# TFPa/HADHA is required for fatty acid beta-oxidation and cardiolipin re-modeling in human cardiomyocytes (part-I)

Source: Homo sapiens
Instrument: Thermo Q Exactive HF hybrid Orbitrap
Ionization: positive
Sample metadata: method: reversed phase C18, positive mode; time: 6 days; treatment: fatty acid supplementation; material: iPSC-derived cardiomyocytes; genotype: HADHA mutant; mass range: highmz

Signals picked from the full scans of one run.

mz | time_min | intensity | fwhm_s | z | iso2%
1554.6264 | 6.39 | 6.8e4 | 3 | 2 | -
1953.4168 | 6.39 | 5.2e4 | 3 | 2 | -
1956.9194 | 6.39 | 5.2e4 | 3 | - | -
1944.9236 | 6.39 | 4.8e4 | 3 | - | -
1962.9167 | 6.39 | 4.7e4 | 3 | - | -
1955.4171 | 6.39 | 4.5e4 | 3 | 1 | -
1964.4159 | 6.39 | 4.5e4 | 3 | 1 | -
1970.9159 | 6.39 | 4.1e4 | 3 | - | -
1661.0697 | 6.39 | 4.1e4 | 4 | - | -
1949.9197 | 6.39 | 3.9e4 | 4 | - | -
1888.3634 | 6.39 | 3.8e4 | 3 | 1 | 78
1591.0989 | 6.39 | 3.5e4 | 4 | - | -
1578.1183 | 6.39 | 3.5e5 | 4 | 1 | -
1593.1006 | 6.39 | 7.3e4 | 6 | - | -
1556.6423 | 6.39 | 6.0e4 | 3 | 1 | -
1965.9143 | 6.39 | 5.4e4 | 4 | - | -
1552.6328 | 6.39 | 5.4e4 | 3 | 1 | -
1543.1189 | 6.39 | 5.0e4 | 2 | 2 | -
1942.9195 | 6.39 | 4.8e4 | 3 | - | -
1640.1988 | 6.39 | 4.8e4 | 4 | - | -
1942.4173 | 6.39 | 4.7e4 | 2 | 1 | 90
1588.0951 | 6.39 | 4.7e4 | 3 | 1 | 83
1577.6353 | 6.39 | 4.6e4 | 3 | - | -
1562.6305 | 6.39 | 4.2e4 | 3 | - | -
1951.4235 | 6.39 | 4.0e4 | 2 | - | -
1990.4130 | 6.39 | 3.8e4 | 3 | - | -
1933.3002 | 6.39 | 3.6e4 | 3 | 1 | -
1566.6223 | 6.39 | 5.2e4 | 3 | 2 | -
1975.4119 | 6.39 | 4.5e4 | 2 | - | -
1931.4146 | 6.39 | 4.0e4 | 3 | 1 | -
1931.9198 | 6.39 | 3.8e4 | 2 | 1 | -
1552.0945 | 6.40 | 2.5e5 | 3 | 1 | 62
1600.0981 | 6.40 | 2.3e5 | 4 | - | -
1361.8654 | 6.40 | 2.0e5 | 3 | - | -
1566.1145 | 6.40 | 7.5e4 | 4 | 1 | -
1319.1366 | 6.40 | 4.6e4 | 3 | 1 | 49
1228.0153 | 6.40 | 4.2e4 | 4 | 1 | -
1615.0986 | 6.40 | 4.1e4 | 5 | - | -
1590.6152 | 6.40 | 4.0e4 | 3 | - | -
1969.9078 | 6.40 | 3.5e4 | 1 | - | -
1910.3311 | 6.40 | 3.5e4 | 3 | 1 | -
1574.0773 | 6.40 | 2.1e5 | 3 | 1 | 60
1363.8718 | 6.40 | 6.5e4 | 3 | - | -
1658.0595 | 6.40 | 5.4e4 | 5 | 1 | -
1590.1109 | 6.40 | 4.7e4 | 3 | - | -
1976.8983 | 6.40 | 3.5e4 | 1 | - | -
1634.0461 | 6.40 | 4.3e4 | 3 | - | -
1362.8691 | 6.41 | 1.4e5 | 3 | - | -
1335.8517 | 6.41 | 8.6e4 | 3 | 1 | -
1632.0396 | 6.41 | 5.0e4 | 3 | 1 | -
1206.0734 | 6.41 | 3.5e4 | 3 | 1 | -
1524.0629 | 6.43 | 4.0e4 | 2 | 1 | -
1459.1303 | 6.44 | 4.5e4 | 5 | - | -
1481.1115 | 6.44 | 3.8e4 | 5 | - | -
1503.0865 | 6.44 | 3.6e4 | 2 | - | -
1569.1064 | 6.46 | 4.5e4 | 3 | - | -
1542.0856 | 6.46 | 3.9e4 | 4 | 1 | -
1409.1179 | 6.46 | 3.9e4 | 3 | - | -
1474.0598 | 6.47 | 5.0e4 | 3 | 1 | 39
1430.0967 | 6.47 | 4.4e4 | 3 | 1 | -
1546.1236 | 6.47 | 4.3e4 | 3 | 1 | -
1408.1151 | 6.47 | 4.3e4 | 3 | - | -
1452.0787 | 6.47 | 3.9e4 | 3 | 1 | -
1524.1401 | 6.47 | 3.5e4 | 3 | 1 | -
1568.1034 | 6.47 | 5.0e4 | 4 | - | -
1560.0342 | 6.48 | 3.4e4 | 2 | 1 | -
1558.0330 | 6.48 | 3.5e4 | 2 | 1 | -
1456.1125 | 6.49 | 1.3e5 | 4 | - | -
1500.0746 | 6.49 | 1.3e5 | 3 | 1 | 49
1478.0924 | 6.49 | 1.1e5 | 3 | 1 | 54
1584.0462 | 6.49 | 3.9e4 | 3 | 1 | 110
1457.1163 | 6.49 | 1.2e5 | 4 | 1 | -
1373.8688 | 6.50 | 9.4e4 | 3 | 1 | -
1528.0910 | 6.50 | 9.3e4 | 2 | 1 | -
1526.0889 | 6.51 | 2.1e5 | 3 | 1 | -
1210.8618 | 6.51 | 4.0e4 | 1 | - | -
1596.1197 | 6.51 | 3.7e4 | 2 | - | -
1347.8520 | 6.51 | 2.8e5 | 3 | 1 | 34
1504.1055 | 6.51 | 2.7e5 | 3 | 1 | 53
1434.1302 | 6.51 | 1.5e5 | 4 | 1 | 46
1647.1735 | 6.51 | 7.3e4 | 1 | - | -
1594.1121 | 6.51 | 7.0e4 | 2 | - | -
1533.1511 | 6.51 | 6.2e4 | 3 | 1 | -
1545.6718 | 6.51 | 6.2e4 | 2 | 2 | -
1655.1286 | 6.51 | 5.2e4 | 2 | - | -
1533.6652 | 6.51 | 3.9e4 | 1 | 2 | -
1547.6823 | 6.51 | 3.8e4 | 2 | - | -
1587.7332 | 6.52 | 2.4e5 | 5 | 1 | 53
1663.3521 | 6.52 | 2.0e5 | 3 | 1 | 67
1807.3964 | 6.52 | 1.9e5 | 4 | 1 | 67
1562.2053 | 6.52 | 1.8e5 | 6 | - | -
1953.0113 | 6.52 | 1.0e5 | 3 | 1 | 54
1511.1627 | 6.52 | 8.1e4 | 4 | 1 | -
1557.6795 | 6.52 | 7.8e4 | 3 | 2 | -
1580.6680 | 6.52 | 7.0e4 | 2 | - | -
1616.6997 | 6.52 | 6.9e4 | 1 | - | -
1325.8679 | 6.52 | 6.8e4 | 3 | 1 | -
1584.2095 | 6.52 | 6.3e4 | 1 | 2 | -
1254.4331 | 6.52 | 6.0e4 | 1 | - | -
1269.9021 | 6.52 | 5.5e4 | 1 | 2 | -
1934.9697 | 6.52 | 5.3e4 | 1 | - | -
1271.4061 | 6.52 | 5.2e4 | 2 | 2 | -
1556.6703 | 6.52 | 5.1e4 | 1 | 2 | -
1911.4606 | 6.52 | 5.0e4 | 3 | - | -
1215.3950 | 6.52 | 4.9e4 | 1 | 2 | -
1900.4630 | 6.52 | 4.8e4 | 1 | - | -
1673.2095 | 6.52 | 4.7e4 | 1 | - | -
1929.0039 | 6.52 | 4.5e4 | 2 | - | -
1956.9627 | 6.52 | 3.9e4 | 1 | - | -
1938.9951 | 6.52 | 3.3e4 | 2 | 1 | -
1550.1478 | 6.53 | 3.4e5 | 4 | 1 | 48
1565.7377 | 6.53 | 3.2e5 | 3 | 1 | 20
1611.7419 | 6.53 | 2.7e5 | 4 | 1 | -
1211.4416 | 6.53 | 2.4e5 | 3 | 2 | -
1576.2288 | 6.53 | 2.2e5 | 2 | 2 | -
1621.7315 | 6.53 | 1.6e5 | 5 | 1 | -
1572.1263 | 6.53 | 1.6e5 | 4 | 1 | 41
1379.8764 | 6.53 | 1.5e5 | 4 | 1 | 34
1622.2285 | 6.53 | 1.3e5 | 1 | 2 | -
1647.7644 | 6.53 | 1.3e5 | 5 | - | -
1987.0177 | 6.53 | 1.3e5 | 3 | - | -
1569.6888 | 6.53 | 1.1e5 | 3 | 1 | -
1240.4207 | 6.53 | 9.9e4 | 2 | 2 | -
1987.5259 | 6.53 | 9.7e4 | 4 | - | -
1200.4471 | 6.53 | 8.1e4 | 4 | 2 | -
1580.1730 | 6.53 | 7.6e4 | 4 | 1 | -
1975.0166 | 6.53 | 7.5e4 | 3 | 2 | -
1931.0168 | 6.53 | 7.1e4 | 2 | - | -
1646.7592 | 6.53 | 7.1e4 | 5 | - | -
1998.0143 | 6.53 | 7.0e4 | 1 | - | -
1568.6764 | 6.53 | 6.9e4 | 1 | - | -
1585.7248 | 6.53 | 6.8e4 | 5 | - | -
1963.5075 | 6.53 | 6.8e4 | 5 | 2 | -
1574.2444 | 6.53 | 6.8e4 | 1 | 1 | -
1651.2113 | 6.53 | 6.4e4 | 2 | - | -
1991.0372 | 6.53 | 6.4e4 | 5 | - | -
1922.4646 | 6.53 | 6.1e4 | 3 | 1 | -
1502.1575 | 6.53 | 5.6e4 | 2 | 1 | -
1562.7249 | 6.53 | 5.6e4 | 3 | - | -
1938.4821 | 6.53 | 4.8e4 | 3 | - | -
1626.6868 | 6.53 | 4.6e4 | 3 | - | -
1610.2330 | 6.53 | 2.2e5 | 5 | 2 | -
1636.2567 | 6.53 | 2.0e5 | 4 | - | -
1983.5786 | 6.53 | 1.9e5 | 4 | - | -
1983.0756 | 6.53 | 1.9e5 | 3 | 1 | 66
1270.9842 | 6.53 | 1.6e5 | 5 | - | -
1971.5806 | 6.53 | 1.3e5 | 3 | 2 | -
1639.3371 | 6.53 | 1.3e5 | 2 | - | -
1977.0174 | 6.53 | 1.1e5 | 3 | 1 | -
1208.4330 | 6.53 | 8.8e4 | 4 | 2 | -
1930.5121 | 6.53 | 8.4e4 | 4 | - | -
1989.0408 | 6.53 | 8.2e4 | 2 | - | -
1977.5360 | 6.53 | 6.6e4 | 3 | 2 | -
1934.4694 | 6.53 | 6.5e4 | 2 | 1 | -
1603.6993 | 6.53 | 6.5e4 | 3 | - | -
1276.4514 | 6.53 | 5.3e4 | 3 | 2 | -
1238.9117 | 6.53 | 4.9e4 | 2 | - | -
1940.4900 | 6.53 | 4.3e4 | 2 | 2 | -
1640.1548 | 6.53 | 4.1e4 | 2 | - | -
1203.8995 | 6.53 | 3.8e4 | 3 | 2 | -
1591.2506 | 6.54 | 3.2e5 | 5 | - | -
1272.4900 | 6.54 | 2.6e5 | 5 | 1 | -
1608.7871 | 6.54 | 2.6e5 | 4 | - | -
1643.2953 | 6.54 | 1.4e5 | 4 | - | -
1563.7226 | 6.54 | 1.3e5 | 4 | 2 | -
1623.7501 | 6.54 | 1.3e5 | 3 | 1 | -
1631.7900 | 6.54 | 1.2e5 | 4 | - | -
1601.7538 | 6.54 | 1.2e5 | 4 | - | -
1598.7331 | 6.54 | 1.1e5 | 5 | 2 | -
1970.0564 | 6.54 | 1.1e5 | 4 | 1 | -
1552.7300 | 6.54 | 1.1e5 | 4 | 1 | 74
1679.3187 | 6.54 | 1.1e5 | 4 | - | -
1553.2256 | 6.54 | 9.4e4 | 4 | 2 | -
1603.2431 | 6.54 | 8.7e4 | 2 | 1 | -
1510.1534 | 6.54 | 8.7e4 | 5 | - | -
1573.7240 | 6.54 | 8.6e4 | 5 | 1 | 96
1960.5588 | 6.54 | 7.7e4 | 3 | 2 | -
1954.5333 | 6.54 | 6.7e4 | 2 | - | -
1967.0323 | 6.54 | 6.4e4 | 4 | - | -
1963.0080 | 6.54 | 5.9e4 | 3 | 1 | -
1951.5066 | 6.54 | 5.9e4 | 4 | 1 | -
1643.8026 | 6.54 | 4.9e4 | 3 | - | -
1979.5407 | 6.54 | 4.7e4 | 2 | - | -
1250.4291 | 6.54 | 4.4e4 | 2 | - | -
1563.2140 | 6.54 | 1.8e5 | 6 | 1 | -
1272.9908 | 6.54 | 1.6e5 | 5 | - | -
1998.5363 | 6.54 | 8.5e4 | 3 | - | -
1268.9770 | 6.54 | 8.1e4 | 5 | - | -
1597.8091 | 6.54 | 6.9e4 | 3 | - | -
1276.4905 | 6.54 | 6.8e4 | 3 | - | -
1284.9961 | 6.54 | 6.7e4 | 4 | - | -
1579.7525 | 6.54 | 6.0e4 | 5 | - | -
1240.0018 | 6.54 | 5.8e4 | 4 | - | -
1267.9709 | 6.54 | 5.7e4 | 4 | - | -
1227.4103 | 6.54 | 5.5e4 | 6 | - | -
1499.1543 | 6.54 | 5.1e4 | 2 | - | -
1617.7930 | 6.55 | 3.0e5 | 5 | - | -
1596.1949 | 6.55 | 2.6e5 | 3 | 1 | 85
1593.7858 | 6.55 | 2.4e5 | 4 | 2 | -
1620.2959 | 6.55 | 2.4e5 | 4 | 1 | -
1651.8047 | 6.55 | 2.1e5 | 4 | 2 | -
1586.7420 | 6.55 | 1.9e5 | 3 | - | -
1561.2001 | 6.55 | 1.7e5 | 6 | - | -
1604.7852 | 6.55 | 1.7e5 | 4 | 2 | -
1984.5853 | 6.55 | 1.5e5 | 4 | 1 | -
1573.2564 | 6.55 | 1.4e5 | 4 | - | -
1996.5912 | 6.55 | 1.3e5 | 3 | 1 | -
1614.7866 | 6.55 | 1.2e5 | 4 | 2 | -
1618.1743 | 6.55 | 1.1e5 | 4 | 1 | 46
1644.2507 | 6.55 | 1.1e5 | 5 | 2 | -
1357.8925 | 6.55 | 1.0e5 | 4 | 1 | -
1960.0765 | 6.55 | 1.0e5 | 3 | 1 | -
1239.4996 | 6.55 | 9.4e4 | 3 | - | -
1609.8194 | 6.55 | 8.9e4 | 3 | - | -
1564.7242 | 6.55 | 8.9e4 | 5 | - | -
1277.4593 | 6.55 | 8.0e4 | 4 | - | -
1554.1648 | 6.55 | 8.0e4 | 3 | 1 | -
1948.0743 | 6.55 | 7.4e4 | 3 | 1 | -
1667.7615 | 6.55 | 7.0e4 | 4 | - | -
1247.9776 | 6.55 | 6.5e4 | 5 | - | -
1237.9108 | 6.55 | 5.6e4 | 6 | 2 | -
1538.1958 | 6.55 | 5.0e4 | 5 | - | -
1226.9900 | 6.55 | 4.7e4 | 3 | - | -
1592.2618 | 6.56 | 3.4e5 | 6 | 1 | -
1624.8531 | 6.56 | 3.3e5 | 3 | 2 | -
1606.2815 | 6.56 | 2.5e5 | 4 | - | -
1616.2702 | 6.56 | 2.0e5 | 4 | 1 | -
1234.4639 | 6.56 | 1.6e5 | 5 | 2 | -
1232.9499 | 6.56 | 1.6e5 | 5 | 1 | -
1633.7588 | 6.56 | 1.5e5 | 4 | 1 | -
1616.8024 | 6.56 | 1.4e5 | 3 | - | -
1620.7842 | 6.56 | 1.2e5 | 5 | 2 | -
1260.4844 | 6.56 | 1.1e5 | 4 | - | -
1992.5758 | 6.56 | 1.0e5 | 3 | 2 | -
1970.5792 | 6.56 | 1.0e5 | 3 | - | -
1554.1828 | 6.56 | 1.0e5 | 3 | - | -
1781.3785 | 6.56 | 9.5e4 | 5 | 1 | 69
1997.0800 | 6.56 | 8.9e4 | 5 | 1 | -
1221.4572 | 6.56 | 8.7e4 | 4 | 2 | -
1958.5483 | 6.56 | 7.4e4 | 3 | 2 | -
1572.2619 | 6.56 | 6.6e4 | 4 | - | -
1988.5948 | 6.56 | 6.5e4 | 3 | 2 | -
1980.0435 | 6.56 | 5.6e4 | 5 | 2 | -
1677.3150 | 6.56 | 5.6e4 | 3 | 2 | -
1694.7946 | 6.56 | 5.4e4 | 4 | 2 | -
1580.2559 | 6.56 | 4.9e4 | 4 | - | -
1673.7393 | 6.56 | 4.5e4 | 3 | - | -
1250.9296 | 6.56 | 4.2e4 | 3 | 2 | -
1605.7814 | 6.57 | 3.3e5 | 5 | - | -
1271.4868 | 6.57 | 2.9e5 | 5 | 2 | -
1245.9617 | 6.57 | 2.7e5 | 6 | - | -
1609.2453 | 6.57 | 2.5e5 | 4 | - | -
1627.7876 | 6.57 | 2.5e5 | 4 | 1 | -
1622.8321 | 6.57 | 2.4e5 | 3 | 1 | -
1631.3283 | 6.57 | 1.6e5 | 3 | 1 | -
1218.0004 | 6.57 | 1.4e5 | 4 | 2 | -
1706.3049 | 6.57 | 1.2e5 | 5 | 1 | 102
1664.8196 | 6.57 | 1.1e5 | 4 | 2 | -
1681.7779 | 6.57 | 1.1e5 | 5 | 2 | -
1580.7783 | 6.57 | 1.0e5 | 3 | 2 | -
1247.4778 | 6.57 | 1.0e5 | 5 | - | -
1655.7465 | 6.57 | 8.5e4 | 4 | 1 | -
1268.4763 | 6.57 | 8.3e4 | 5 | 1 | -
1264.4518 | 6.57 | 7.8e4 | 4 | - | -
1226.4886 | 6.57 | 7.3e4 | 3 | - | -
1657.7676 | 6.57 | 6.8e4 | 4 | 2 | -
1669.7707 | 6.57 | 6.6e4 | 3 | - | -
1591.7763 | 6.57 | 6.3e4 | 4 | - | -
1603.7861 | 6.57 | 5.9e4 | 2 | - | -
1289.9637 | 6.57 | 4.8e4 | 4 | - | -
1250.4839 | 6.57 | 4.3e4 | 2 | - | -
1494.2369 | 6.57 | 4.2e4 | 2 | - | -
1516.2167 | 6.57 | 3.9e4 | 3 | - | -
1668.2684 | 6.58 | 1.0e5 | 4 | 1 | 50
1659.2682 | 6.58 | 8.3e4 | 5 | 1 | 83
1611.8310 | 6.58 | 7.9e4 | 2 | 1 | -
1203.9856 | 6.58 | 5.2e4 | 2 | - | -
1609.7166 | 6.58 | 5.0e4 | 3 | - | -
1263.4870 | 6.58 | 4.6e4 | 2 | - | -
1219.4398 | 6.58 | 4.3e4 | 4 | - | -
1680.2871 | 6.58 | 1.1e5 | 4 | - | -
1255.4696 | 6.58 | 7.9e4 | 4 | 2 | -
1712.2636 | 6.58 | 4.3e4 | 3 | - | -
1604.3155 | 6.59 | 3.0e5 | 2 | - | -
1215.9897 | 6.59 | 2.8e5 | 4 | 2 | -
1630.3280 | 6.59 | 2.7e5 | 2 | - | -
1257.9773 | 6.59 | 2.3e5 | 4 | 2 | -
1246.4645 | 6.59 | 2.1e5 | 6 | - | -
1246.9674 | 6.59 | 1.6e5 | 5 | - | -
1244.9673 | 6.59 | 1.4e5 | 2 | 2 | -
1638.7910 | 6.59 | 1.1e5 | 1 | 2 | -
1626.7761 | 6.59 | 1.0e5 | 4 | - | -
1592.7792 | 6.59 | 1.0e5 | 4 | - | -
1203.4836 | 6.59 | 7.3e4 | 3 | - | -
1668.7733 | 6.59 | 7.0e4 | 4 | 2 | -
1694.2810 | 6.59 | 6.3e4 | 3 | - | -
1260.9760 | 6.59 | 5.6e4 | 2 | - | -
1750.1924 | 6.59 | 5.4e4 | 2 | - | -
1697.2513 | 6.59 | 5.1e4 | 2 | - | -
1279.4518 | 6.59 | 5.0e4 | 1 | - | -
1715.2223 | 6.59 | 4.9e4 | 2 | 1 | -
1699.2509 | 6.59 | 4.6e4 | 3 | - | -
1637.2237 | 6.59 | 4.0e4 | 2 | 1 | -
1660.7567 | 6.59 | 4.0e4 | 2 | - | -
1753.2196 | 6.59 | 3.8e4 | 2 | - | -
1671.2066 | 6.59 | 3.7e4 | 2 | - | -
1224.4540 | 6.59 | 3.5e4 | 2 | - | -
1681.2925 | 6.59 | 1.9e5 | 4 | - | -
1232.4486 | 6.59 | 1.2e5 | 5 | 1 | -
1614.2393 | 6.59 | 1.1e5 | 2 | - | -
1683.2779 | 6.59 | 1.0e5 | 3 | - | -
1454.1909 | 6.59 | 9.9e4 | 2 | 1 | 61
1286.9552 | 6.59 | 8.2e4 | 2 | 2 | -
1262.9264 | 6.59 | 7.6e4 | 2 | 1 | -
1261.4249 | 6.59 | 6.4e4 | 4 | 2 | -
1273.9490 | 6.59 | 6.2e4 | 2 | 2 | -
1429.1757 | 6.59 | 6.2e4 | 2 | - | -
1635.7365 | 6.59 | 5.6e4 | 2 | - | -
1774.2095 | 6.59 | 4.8e4 | 2 | - | -
1480.2060 | 6.59 | 4.7e4 | 2 | 1 | -
1748.2008 | 6.59 | 4.7e4 | 1 | - | -
1752.1939 | 6.59 | 4.5e4 | 1 | - | -
1219.9376 | 6.59 | 4.4e4 | 2 | - | -
1299.9598 | 6.59 | 4.2e4 | 1 | 2 | -
1329.9496 | 6.59 | 3.9e4 | 1 | 2 | -
1290.9072 | 6.59 | 3.7e4 | 1 | - | -
1691.2266 | 6.59 | 3.6e4 | 2 | - | -
1629.2189 | 6.60 | 1.0e5 | 2 | 1 | 80
1227.9142 | 6.60 | 6.6e4 | 7 | 2 | -
1648.7427 | 6.60 | 4.9e4 | 1 | - | -
1254.4382 | 6.60 | 4.5e4 | 1 | - | -
1316.4416 | 6.60 | 3.8e4 | 2 | 2 | -
1304.4236 | 6.60 | 4.1e4 | 2 | 2 | -
1613.2300 | 6.61 | 7.8e4 | 1 | - | -
1312.0697 | 6.80 | 1.1e5 | 3 | 1 | 44
1366.9045 | 6.80 | 5.2e4 | 5 | 1 | 17
1238.0489 | 6.83 | 3.6e5 | 2 | 1 | 38
1261.1054 | 6.83 | 1.9e5 | 2 | 1 | -
1288.0622 | 6.83 | 1.7e5 | 2 | 1 | 41
1211.0862 | 6.83 | 1.6e5 | 2 | 1 | -
1419.8267 | 6.83 | 1.3e5 | 4 | 1 | 68
1387.8843 | 6.83 | 1.0e5 | 5 | 1 | 38
1365.8928 | 6.83 | 7.7e4 | 6 | - | -
1287.1213 | 6.83 | 5.2e4 | 2 | - | -
1477.7864 | 6.83 | 3.8e4 | 4 | 1 | 92
1579.1902 | 6.83 | 6.0e4 | 3 | - | -
1321.8767 | 6.83 | 3.3e4 | 4 | - | -
1342.8956 | 6.84 | 9.4e4 | 4 | 1 | -
1556.2054 | 6.84 | 6.7e4 | 3 | 1 | 46
1578.1878 | 6.84 | 6.6e4 | 3 | - | -
1600.1690 | 6.84 | 5.6e4 | 3 | 1 | -
1213.0948 | 6.84 | 3.7e4 | 2 | 1 | -
1622.1476 | 6.84 | 4.4e4 | 4 | 1 | -
1426.2392 | 6.85 | 6.3e4 | 3 | 1 | -
1580.1955 | 6.85 | 3.3e4 | 3 | - | -
1626.1740 | 6.85 | 3.6e4 | 4 | 1 | -
1586.1906 | 6.86 | 3.4e5 | 3 | 1 | -
1566.2131 | 6.86 | 2.2e5 | 3 | 1 | 12
1632.1602 | 6.86 | 1.4e5 | 3 | - | -
1210.1413 | 6.86 | 1.3e5 | 3 | 1 | -
1263.1166 | 6.86 | 1.2e5 | 3 | - | -
1236.1579 | 6.86 | 6.2e4 | 3 | - | -
1400.2269 | 6.86 | 5.4e4 | 3 | 1 | 44
1624.1454 | 6.86 | 4.9e4 | 4 | 1 | -
1747.0725 | 6.86 | 4.7e4 | 4 | - | -
1602.1655 | 6.86 | 4.3e4 | 3 | - | -
1617.3380 | 6.86 | 4.1e4 | 2 | 1 | -
1447.1079 | 6.86 | 3.7e4 | 3 | 1 | 62
1689.1152 | 6.86 | 8.5e4 | 4 | 1 | -
1589.1936 | 6.86 | 6.6e4 | 3 | - | -
1608.1717 | 6.87 | 2.9e5 | 3 | 1 | 56
1630.1528 | 6.87 | 2.3e5 | 3 | 1 | -
1588.1940 | 6.87 | 1.9e5 | 3 | - | -
1688.1120 | 6.87 | 8.9e4 | 3 | - | -
1691.1187 | 6.87 | 4.8e4 | 4 | 1 | -
1748.0716 | 6.87 | 4.6e4 | 4 | 1 | 78
1746.0683 | 6.87 | 4.0e4 | 4 | - | -
1212.1483 | 6.87 | 3.7e4 | 2 | - | -
1633.1629 | 6.87 | 5.2e4 | 4 | 1 | 26
1289.1334 | 6.90 | 3.8e4 | 4 | 1 | 49
1315.2158 | 6.92 | 4.1e4 | 3 | - | -
1314.2084 | 6.93 | 5.1e4 | 4 | - | -
1211.1842 | 7.08 | 2.0e5 | 3 | - | -
1220.3491 | 7.08 | 1.9e5 | 3 | 1 | -
1262.1353 | 7.09 | 7.7e4 | 3 | 1 | 38
1212.1874 | 7.09 | 4.8e4 | 3 | - | -
1302.9961 | 7.22 | 3.7e4 | 3 | - | -
1303.4985 | 7.22 | 5.5e4 | 3 | 1 | 72
1245.0360 | 7.22 | 4.8e4 | 3 | 2 | -
1317.0062 | 7.22 | 3.4e4 | 3 | 2 | -
1361.9551 | 7.22 | 3.4e4 | 3 | 2 | -
1652.3874 | 7.23 | 1.1e5 | 2 | 1 | 55
1274.0159 | 7.23 | 4.9e4 | 3 | 2 | -
1346.4883 | 7.23 | 3.4e4 | 3 | 1 | -
1303.9976 | 7.24 | 6.4e4 | 3 | 1 | -
1484.2437 | 7.24 | 5.8e4 | 2 | 1 | 45
1316.1043 | 7.27 | 9.0e4 | 3 | 1 | 45
1216.0706 | 7.39 | 3.9e4 | 3 | 1 | 40
1242.0861 | 7.41 | 4.9e4 | 3 | 1 | 42
1268.0996 | 7.43 | 7.1e4 | 3 | 1 | -
